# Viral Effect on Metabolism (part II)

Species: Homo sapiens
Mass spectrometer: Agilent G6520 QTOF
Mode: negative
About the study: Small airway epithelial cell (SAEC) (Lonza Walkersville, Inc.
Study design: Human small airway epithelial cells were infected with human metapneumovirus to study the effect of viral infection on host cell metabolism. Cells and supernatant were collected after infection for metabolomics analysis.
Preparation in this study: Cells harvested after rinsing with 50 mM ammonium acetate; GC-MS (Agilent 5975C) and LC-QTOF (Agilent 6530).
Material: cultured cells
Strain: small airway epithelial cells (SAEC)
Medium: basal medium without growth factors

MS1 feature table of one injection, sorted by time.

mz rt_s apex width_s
183.012 201 3.3e3 21
212.085 201 1.9e3 5
344.121 201 1.7e3 10
254.076 201 1.5e3 65
521.326 201 1.4e3 10
446.225 202 3.9e3 10
194.057 202 2.4e3 56
321.194 203 1.5e3 11
179.178 203 1.2e3 35
218.034 203 1.2e3 42
307.158 204 1.9e3 14
334.144 204 1.7e3 42
363.324 204 1.7e3 10
432.261 204 1.3e3 34
356.174 205 4.0e3 24
339.326 205 3.9e3 12
473.202 205 3.6e3 52
528.161 205 2.6e3 51
433.288 205 1.6e3 29
130.993 206 3.7e3 54
494.181 206 2.6e3 27
165.022 206 1.5e3 37
639.269 207 3.4e3 12
530.160 207 2.4e3 49
547.168 207 2.2e3 38
220.066 207 2.2e3 47
432.207 207 2.1e3 11
398.119 208 3.4e3 51
400.116 208 3.0e3 54
355.284 209 3.6e3 13
313.235 209 2.4e3 11
337.234 209 2.1e3 18
261.058 209 1.6e3 58
125.018 209 1.4e3 33
283.030 210 2.8e3 43
335.295 210 1.8e3 11
370.276 210 1.7e3 5
329.265 213 3.8e3 8
911.563 213 3.7e3 15
909.546 213 2.7e3 17
